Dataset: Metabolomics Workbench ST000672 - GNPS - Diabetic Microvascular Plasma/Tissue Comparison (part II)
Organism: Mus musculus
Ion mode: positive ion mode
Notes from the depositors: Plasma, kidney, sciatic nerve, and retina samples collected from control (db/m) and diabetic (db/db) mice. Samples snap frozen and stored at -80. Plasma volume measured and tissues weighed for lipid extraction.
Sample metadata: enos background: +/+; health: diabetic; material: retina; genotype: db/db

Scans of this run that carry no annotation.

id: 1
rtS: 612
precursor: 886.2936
mz: [580.827, 581.834, 582.841, 611.869, 612.881, 613.891, 614.900, 869.352, 883.441, 883.766, 886.296]
y: [5, 51, 5, 1, 1, 25, 2, 1, 1, 1, 100]

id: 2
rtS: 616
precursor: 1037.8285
mz: [59.062, 551.517, 623.502, 669.508, 867.712, 879.722, 901.722, 903.736, 927.722, 955.749, 977.639, 977.682, 977.738, 978.719, 979.766, 984.729, 1034.380, 1037.817]
y: [2, 2, 2, 2, 3, 3, 5, 3, 3, 5, 3, 3, 23, 2, 21, 2, 2, 100]

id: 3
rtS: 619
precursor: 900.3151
mz: [552.505, 577.517, 578.521, 579.524, 595.850, 596.855, 597.860, 600.500, 601.516, 603.531, 611.881, 612.884, 625.521, 626.523, 627.525, 882.763, 883.766, 900.308]
y: [16, 18, 36, 9, 25, 21, 11, 11, 75, 28, 13, 14, 9, 27, 13, 17, 17, 100]

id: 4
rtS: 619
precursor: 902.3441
mz: [580.543, 596.855, 597.862, 598.867, 601.514, 601.549, 602.517, 603.527, 604.536, 605.510, 605.549, 612.878, 613.890, 614.860, 614.900, 884.781, 885.360, 885.766]
y: [2, 9, 100, 9, 8, 2, 16, 9, 10, 1, 3, 4, 57, 1, 4, 2, 1, 1]

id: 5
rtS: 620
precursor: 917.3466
mz: [610.927, 611.878, 612.883, 613.890, 614.893, 914.410, 917.341]
y: [1, 8, 67, 46, 5, 1, 100]

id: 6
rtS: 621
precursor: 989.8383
mz: [59.063, 88.113, 89.116, 561.028, 853.706, 879.737, 903.745, 904.750, 907.766, 907.800, 908.482, 923.327, 929.709, 930.712, 931.745, 945.734, 986.253]
y: [6, 47, 7, 4, 4, 3, 3, 66, 4, 3, 3, 5, 100, 3, 5, 5, 7]

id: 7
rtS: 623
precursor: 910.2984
mz: [565.516, 604.838, 605.837, 606.848, 607.851, 608.860, 609.865, 610.867, 611.881, 612.890, 613.899, 907.403, 910.302]
y: [1, 2, 15, 21, 18, 15, 12, 9, 7, 3, 1, 1, 100]

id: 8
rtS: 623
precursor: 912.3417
mz: [606.846, 607.853, 608.860, 609.865, 610.871, 611.877, 612.886, 613.887]
y: [8, 88, 100, 90, 68, 51, 33, 13]

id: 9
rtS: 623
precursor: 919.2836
mz: [611.937, 612.886, 613.890, 614.893, 615.901, 616.900, 916.416]
y: [1, 13, 86, 100, 19, 1, 5]

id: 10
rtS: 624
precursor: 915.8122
mz: [609.864, 610.871, 611.877, 612.883, 613.889, 614.893, 915.808]
y: [6, 57, 100, 76, 29, 4, 6]

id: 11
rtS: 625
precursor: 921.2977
mz: [611.878, 612.885, 613.891, 614.893, 615.897, 616.900, 617.903, 632.853, 633.859, 918.367, 921.300]
y: [1, 1, 4, 11, 19, 16, 1, 1, 1, 1, 100]

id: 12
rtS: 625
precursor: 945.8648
mz: [88.113, 89.117, 325.212, 643.541, 663.424, 773.641, 879.726, 899.781, 945.857]
y: [9, 1, 1, 1, 1, 1, 1, 1, 100]

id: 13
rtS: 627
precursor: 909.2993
mz: [579.540, 603.815, 603.835, 604.835, 605.838, 605.877, 606.852, 607.854, 608.865, 609.866, 610.868, 611.856, 611.881, 612.875, 613.885, 724.517, 905.757, 909.297]
y: [1, 1, 1, 11, 11, 1, 12, 8, 8, 7, 5, 1, 3, 2, 1, 1, 3, 100]

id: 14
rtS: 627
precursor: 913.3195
mz: [607.851, 608.859, 609.867, 610.873, 611.879, 612.885, 613.891, 614.889, 910.399, 913.320]
y: [2, 23, 27, 24, 15, 9, 4, 1, 1, 100]

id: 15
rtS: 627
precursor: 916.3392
mz: [610.871, 611.879, 612.885, 613.891, 614.893, 913.408, 916.338]
y: [6, 49, 46, 19, 3, 1, 100]

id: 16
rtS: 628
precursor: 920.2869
mz: [612.883, 613.891, 614.896, 615.899, 616.904]
y: [3, 34, 87, 100, 4]

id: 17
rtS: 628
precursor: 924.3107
mz: [311.236, 579.534, 614.893, 623.503, 635.866, 651.533, 907.776, 924.309]
y: [1, 14, 1, 3, 1, 2, 2, 100]

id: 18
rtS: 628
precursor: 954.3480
mz: [59.064, 606.547, 607.547, 607.574, 608.552, 609.541, 623.506, 653.550, 680.551, 840.117, 868.743, 894.447, 894.839, 924.310, 936.802, 936.832, 937.710, 954.342]
y: [5, 3, 2, 4, 4, 4, 2, 2, 2, 2, 2, 2, 2, 4, 5, 2, 2, 100]

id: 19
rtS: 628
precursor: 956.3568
mz: [59.063, 645.480, 671.505, 699.540, 939.737, 939.797, 953.699, 956.357]
y: [3, 2, 2, 3, 2, 2, 4, 100]

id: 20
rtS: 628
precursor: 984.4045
mz: [88.113, 89.118, 984.407]
y: [5, 1, 100]

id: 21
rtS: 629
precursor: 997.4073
mz: [88.109, 88.117, 100.110, 102.132, 814.661, 912.749, 929.752, 929.784, 931.725, 931.769, 937.627, 937.681, 997.409]
y: [1, 3, 5, 5, 1, 3, 10, 4, 5, 4, 3, 7, 100]

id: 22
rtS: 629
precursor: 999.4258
mz: [100.113, 102.131, 545.496, 545.519, 816.661, 829.701, 829.734, 856.577, 929.750, 930.742, 930.756, 930.791, 940.679, 999.422]
y: [5, 1, 1, 3, 1, 1, 1, 1, 3, 2, 2, 2, 2, 100]

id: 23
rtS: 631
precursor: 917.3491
mz: [611.876, 612.883, 613.889, 614.892, 917.343]
y: [4, 56, 30, 3, 100]

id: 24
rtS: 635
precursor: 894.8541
mz: [88.112, 184.073, 323.096, 325.100, 576.372, 577.375, 637.515, 806.571, 807.556, 807.600, 817.627, 829.657, 829.705, 836.586, 836.615, 847.660, 859.700, 877.716]
y: [18, 8, 7, 15, 11, 25, 16, 10, 26, 10, 9, 88, 6, 7, 17, 13, 100, 25]

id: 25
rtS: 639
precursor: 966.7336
mz: [184.071, 551.516, 621.573, 665.560, 816.454, 834.599, 879.535, 881.757, 881.829, 884.779, 903.465, 903.494, 906.541, 908.779, 931.894, 931.916, 949.504, 949.804]
y: [3, 3, 11, 6, 4, 6, 3, 100, 4, 5, 3, 7, 3, 51, 3, 3, 3, 6]

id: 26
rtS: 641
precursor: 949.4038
mz: [184.076, 611.868, 612.885, 613.891, 614.886, 643.934, 644.942, 645.944, 646.947, 825.820, 826.818, 889.552, 946.383, 949.399]
y: [1, 1, 14, 9, 1, 2, 28, 15, 2, 2, 1, 1, 1, 100]

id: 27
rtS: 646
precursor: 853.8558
mz: [239.237, 551.502, 552.506, 565.518, 566.521, 579.533, 580.537, 608.566, 780.757, 851.083]
y: [1, 33, 61, 3, 6, 51, 100, 2, 2, 2]

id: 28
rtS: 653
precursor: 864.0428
mz: [536.501, 563.541, 564.541, 576.512, 577.513, 577.538, 578.520, 578.546, 579.538, 589.551, 590.559, 591.564, 592.548, 592.584, 604.538, 632.560, 762.601, 846.795]
y: [3, 33, 59, 3, 9, 2, 17, 2, 3, 48, 100, 2, 2, 3, 3, 3, 3, 29]

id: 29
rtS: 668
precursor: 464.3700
mz: [74.098, 88.114, 102.128, 149.038, 324.980, 341.018, 343.012, 343.026, 363.235, 377.222, 382.314, 405.152, 431.072, 431.102, 446.294, 447.104, 447.121, 464.369]
y: [79, 17, 7, 3, 2, 4, 11, 2, 2, 6, 5, 3, 2, 2, 2, 6, 2, 100]

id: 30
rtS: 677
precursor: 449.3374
mz: [59.063, 88.114, 102.128, 366.220, 449.338]
y: [56, 1, 2, 1, 100]

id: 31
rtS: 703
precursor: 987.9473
mz: [59.062, 660.652, 907.954, 969.825, 987.941]
y: [5, 1, 1, 2, 100]

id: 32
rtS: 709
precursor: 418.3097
mz: [88.114, 102.128, 132.140, 256.962, 313.944, 333.017, 336.123, 357.933, 357.965, 358.162, 365.265, 365.319, 383.241, 383.279, 383.323, 400.327, 401.235, 401.343]
y: [100, 11, 2, 2, 3, 7, 3, 2, 4, 6, 2, 3, 2, 4, 18, 2, 6, 31]

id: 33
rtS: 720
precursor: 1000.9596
mz: [645.615, 659.596, 673.647, 687.629, 983.934, 1000.960]
y: [8, 12, 100, 1, 12, 64]

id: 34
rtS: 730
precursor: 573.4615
mz: [59.063, 88.114, 102.129, 413.269, 415.275, 453.175, 453.184, 490.257, 513.175, 538.483, 556.411, 573.464]
y: [15, 2, 1, 1, 2, 1, 3, 1, 3, 1, 1, 100]

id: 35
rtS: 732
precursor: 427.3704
mz: [88.113, 89.118, 102.127, 105.029, 139.110, 185.117, 262.981, 315.252, 323.019, 340.219, 344.984, 345.234, 348.903, 367.086, 367.185, 386.176, 409.964, 427.372]
y: [45, 13, 16, 9, 19, 84, 33, 16, 11, 13, 39, 9, 10, 9, 9, 13, 11, 100]

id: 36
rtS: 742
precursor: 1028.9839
mz: [184.072, 363.362, 645.615, 659.594, 673.646, 687.627, 701.676, 1011.968, 1028.986]
y: [1, 1, 2, 2, 92, 17, 76, 18, 100]

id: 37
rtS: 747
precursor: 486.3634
mz: [59.064, 88.113, 102.129, 132.139, 269.109, 343.138, 399.252, 426.323, 469.357, 469.443, 486.357]
y: [2, 30, 3, 2, 1, 1, 4, 1, 2, 1, 100]

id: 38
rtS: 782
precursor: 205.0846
mz: [63.930, 84.996, 85.948, 103.006, 118.086, 119.980, 122.942, 127.955, 128.957, 145.050, 163.967, 169.966, 170.088, 170.118, 170.967, 186.992, 187.993, 188.129]
y: [10, 11, 9, 8, 10, 12, 20, 51, 27, 10, 56, 100, 7, 7, 52, 67, 34, 6]

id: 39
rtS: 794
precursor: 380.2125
mz: [60.083, 84.083, 88.113, 102.129, 195.123, 201.045, 251.050, 256.964, 259.938, 279.093, 297.164, 301.874, 317.954, 319.878, 319.999, 338.965, 363.315, 380.217]
y: [4, 3, 17, 100, 9, 7, 5, 3, 14, 61, 3, 5, 3, 6, 4, 5, 8, 73]

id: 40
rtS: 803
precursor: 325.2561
mz: [84.083, 88.113, 102.126, 127.086, 196.143, 208.168, 223.105, 224.108, 224.136, 224.177, 238.154, 242.185, 264.991, 265.165, 266.187, 283.177, 308.258, 325.260]
y: [5, 100, 3, 3, 5, 4, 8, 3, 4, 3, 14, 9, 10, 3, 4, 5, 5, 68]

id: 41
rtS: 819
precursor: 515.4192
mz: [55.020, 88.114, 89.007, 89.115, 102.128, 115.021, 125.105, 143.016, 161.026, 329.214, 347.221, 413.265, 414.269, 437.215, 455.222, 515.417]
y: [1, 19, 2, 3, 10, 2, 2, 15, 2, 18, 1, 5, 8, 4, 14, 100]

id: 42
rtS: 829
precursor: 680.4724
mz: [383.135, 439.201, 495.266, 551.325, 607.390, 663.452, 680.474]
y: [1, 5, 20, 20, 30, 100, 30]

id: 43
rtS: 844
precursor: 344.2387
mz: [77.040, 88.113, 89.059, 98.985, 102.129, 133.086, 152.061, 153.070, 174.991, 177.111, 215.025, 228.094, 233.036, 250.999, 251.047, 327.007, 327.078, 327.201]
y: [1, 8, 2, 19, 3, 3, 3, 3, 16, 1, 6, 2, 3, 15, 4, 38, 100, 17]

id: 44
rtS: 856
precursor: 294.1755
mz: [88.114, 102.128, 103.131, 113.951, 130.979, 131.957, 161.096, 165.054, 174.006, 174.033, 175.110, 193.123, 203.108, 221.118, 234.055, 252.171, 259.114, 277.180]
y: [25, 24, 14, 13, 9, 17, 65, 14, 21, 9, 9, 10, 33, 100, 24, 8, 9, 57]

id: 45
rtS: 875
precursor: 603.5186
mz: [88.113, 89.115, 212.119, 213.117, 213.125, 213.140, 483.187, 516.300, 518.320, 526.218, 543.167, 543.197, 543.248, 556.268, 603.521]
y: [29, 7, 7, 3, 1, 1, 1, 2, 6, 4, 3, 1, 2, 1, 100]

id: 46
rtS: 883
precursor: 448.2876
mz: [88.113, 102.129, 149.022, 303.016, 327.958, 366.107, 367.337, 378.905, 385.347, 387.998, 388.043, 396.919, 413.281, 413.299, 413.338, 430.098, 431.199, 448.289]
y: [35, 14, 5, 4, 7, 5, 18, 4, 13, 7, 7, 5, 6, 9, 16, 4, 4, 100]

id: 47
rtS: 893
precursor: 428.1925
mz: [60.083, 88.113, 100.113, 102.128, 121.067, 165.090, 185.114, 264.953, 271.151, 299.149, 323.968, 342.936, 343.128, 345.984, 367.950, 368.016, 410.266, 428.198]
y: [3, 73, 3, 100, 3, 3, 4, 3, 17, 4, 4, 2, 5, 4, 9, 4, 3, 80]

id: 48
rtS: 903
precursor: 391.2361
mz: [57.073, 71.087, 113.133, 121.028, 149.023, 167.033, 261.148, 279.159]
y: [2, 3, 2, 2, 100, 12, 2, 7]

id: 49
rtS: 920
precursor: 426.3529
mz: [59.063, 88.114, 100.114, 101.061, 102.129, 103.136, 238.142, 239.149, 288.932, 336.861, 339.198, 354.871, 366.016, 366.034, 385.176, 409.283, 409.355, 409.400]
y: [6, 100, 19, 4, 47, 5, 4, 4, 12, 12, 9, 6, 6, 7, 12, 20, 5, 14]

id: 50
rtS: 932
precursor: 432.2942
mz: [88.113, 89.059, 100.110, 102.128, 103.128, 133.085, 177.112, 327.947, 349.209, 369.356, 371.967, 372.145, 379.926, 397.290, 397.315, 415.253, 415.321, 432.289]
y: [25, 2, 1, 22, 1, 5, 2, 3, 4, 4, 3, 2, 1, 2, 3, 25, 1, 100]

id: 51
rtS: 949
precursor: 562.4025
mz: [88.114, 102.131, 413.273, 414.274, 465.379, 482.405, 504.211, 545.389, 562.401]
y: [18, 1, 1, 1, 1, 1, 1, 1, 100]

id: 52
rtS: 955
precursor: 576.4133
mz: [88.114, 89.061, 102.128, 121.062, 133.088, 177.112, 186.160, 233.190, 277.216, 321.246, 414.271, 447.264, 456.215, 491.157, 516.184, 559.380, 576.408]
y: [1, 1, 5, 1, 1, 1, 1, 2, 4, 1, 2, 4, 1, 1, 2, 14, 100]

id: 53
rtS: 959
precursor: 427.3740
mz: [88.114, 89.120, 102.129, 121.103, 139.109, 185.117, 262.982, 295.157, 297.238, 315.261, 323.029, 340.183, 340.215, 344.983, 367.012, 367.061, 409.367, 427.374]
y: [39, 11, 21, 12, 12, 69, 23, 14, 12, 15, 17, 25, 12, 25, 17, 13, 13, 100]

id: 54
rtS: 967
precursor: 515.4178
mz: [55.022, 88.113, 89.004, 102.129, 115.019, 125.110, 143.016, 161.029, 329.214, 347.222, 365.135, 411.058, 413.269, 414.270, 437.214, 455.226, 479.322, 515.417]
y: [2, 19, 2, 11, 2, 3, 14, 2, 21, 2, 2, 2, 3, 7, 5, 12, 2, 100]

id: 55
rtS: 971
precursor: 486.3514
mz: [59.063, 88.113, 102.128, 132.138, 217.963, 269.106, 340.941, 381.930, 399.250, 401.150, 425.951, 426.013, 426.060, 469.350, 469.412, 486.354]
y: [3, 32, 3, 1, 1, 2, 1, 1, 5, 3, 3, 1, 3, 1, 2, 100]

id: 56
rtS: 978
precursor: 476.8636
mz: [86.097, 88.113, 263.018, 269.023, 345.097, 347.992, 356.936, 356.954, 372.941, 416.906, 416.938, 416.974]
y: [38, 69, 66, 27, 45, 61, 77, 15, 63, 67, 33, 100]

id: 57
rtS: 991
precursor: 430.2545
mz: [88.113, 89.115, 102.129, 104.993, 174.999, 262.982, 311.294, 321.206, 325.936, 333.296, 344.984, 345.234, 369.944, 369.989, 384.335, 413.318, 413.346, 413.363]
y: [88, 3, 100, 3, 5, 6, 10, 3, 5, 5, 15, 4, 10, 4, 23, 6, 3, 5]

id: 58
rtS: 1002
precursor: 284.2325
mz: [88.113, 102.128, 114.962, 161.096, 164.000, 165.005, 179.993, 197.130, 199.180, 225.122, 239.149, 242.148, 249.142, 249.184, 266.187, 267.145, 267.186, 284.233]
y: [100, 5, 7, 5, 4, 5, 5, 10, 15, 5, 24, 9, 5, 7, 5, 23, 11, 73]

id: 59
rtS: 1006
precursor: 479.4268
mz: [88.113, 89.117]
y: [100, 23]

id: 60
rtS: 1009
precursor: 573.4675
mz: [59.063, 88.113, 355.283, 356.288, 413.263, 415.260, 415.276, 453.185, 513.125, 513.169, 513.216, 513.233, 573.464]
y: [18, 2, 1, 1, 1, 1, 5, 4, 1, 1, 2, 3, 100]

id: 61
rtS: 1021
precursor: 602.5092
mz: [88.078, 88.113, 102.128, 212.118, 385.318, 385.345, 413.260, 413.288, 416.251, 417.260, 507.145, 525.214, 537.246, 567.474, 602.511]
y: [1, 30, 1, 8, 2, 1, 1, 1, 3, 2, 1, 2, 1, 1, 100]

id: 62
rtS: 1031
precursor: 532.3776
mz: [55.021, 89.007, 115.022, 143.016, 161.027, 277.217, 329.215, 347.225, 403.230, 515.356, 515.412, 532.383]
y: [2, 2, 3, 23, 2, 1, 33, 3, 2, 7, 100, 35]

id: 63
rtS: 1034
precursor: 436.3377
mz: [88.113, 89.119, 102.128, 149.023, 167.035, 213.932, 221.007, 263.052, 271.979, 279.161, 348.031, 349.225, 376.030, 391.283, 401.213, 419.243, 419.316, 436.339]
y: [21, 2, 8, 42, 9, 2, 2, 6, 8, 6, 2, 2, 3, 41, 2, 2, 13, 100]

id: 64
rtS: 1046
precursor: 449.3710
mz: [59.063, 88.113, 102.128, 350.344, 364.095, 387.074, 389.096]
y: [100, 2, 3, 2, 1, 1, 1]

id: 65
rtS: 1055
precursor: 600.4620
mz: [89.060, 133.086, 177.111, 221.138, 283.099, 355.063, 371.230, 383.316, 411.345, 413.264, 415.255, 439.376, 505.153, 518.323, 540.200, 583.410, 583.443, 600.468]
y: [2, 4, 2, 1, 1, 1, 1, 10, 1, 1, 19, 6, 2, 1, 1, 1, 3, 100]

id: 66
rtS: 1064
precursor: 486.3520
mz: [59.063, 88.113, 102.129, 105.033, 132.136, 217.968, 260.009, 269.111, 296.960, 338.968, 366.000, 381.930, 399.255, 425.973, 426.003, 426.052, 486.352]
y: [3, 33, 1, 1, 2, 2, 1, 2, 1, 1, 2, 3, 5, 2, 1, 2, 100]

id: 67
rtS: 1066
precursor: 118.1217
mz: [58.068, 59.076, 72.083, 74.063, 76.078, 86.098, 100.113, 101.121, 118.123]
y: [26, 4, 13, 4, 4, 100, 6, 10, 97]

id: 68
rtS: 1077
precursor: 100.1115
mz: [53.043, 55.058, 58.068, 83.087, 100.114]
y: [3, 100, 2, 80, 100]

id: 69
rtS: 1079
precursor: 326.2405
mz: [88.079, 88.113, 89.116, 100.113, 165.003, 196.146, 225.015, 225.119, 239.154, 241.189, 266.078, 267.143, 267.162, 267.192, 281.118, 284.194, 284.976, 309.229]
y: [4, 100, 15, 6, 8, 8, 16, 7, 15, 5, 10, 7, 4, 6, 5, 6, 8, 49]

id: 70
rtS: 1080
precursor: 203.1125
mz: [82.999, 84.002, 101.009, 101.950, 101.969, 102.093, 111.006, 119.020, 142.976, 143.018, 143.035, 143.055, 144.052, 161.035, 161.064, 162.009, 185.082, 203.112]
y: [100, 4, 89, 6, 4, 4, 4, 4, 3, 21, 6, 87, 6, 5, 13, 4, 5, 40]

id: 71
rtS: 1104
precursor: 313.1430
mz: [65.040, 91.055, 102.128, 121.026, 149.023, 170.085, 184.101, 192.901, 205.085, 222.125, 234.896, 239.074, 271.929, 294.917, 295.190, 295.231, 296.199, 313.145]
y: [3, 80, 3, 4, 100, 4, 4, 3, 37, 3, 3, 4, 2, 4, 3, 4, 8, 56]

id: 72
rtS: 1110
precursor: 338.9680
mz: [84.081, 98.976, 102.129, 158.996, 159.032, 180.979, 214.953, 214.993, 219.018, 219.054, 219.089, 252.165, 256.964, 260.957, 279.047, 279.075, 297.195, 338.968]
y: [4, 31, 7, 47, 7, 8, 6, 4, 31, 13, 4, 5, 83, 5, 10, 7, 4, 100]
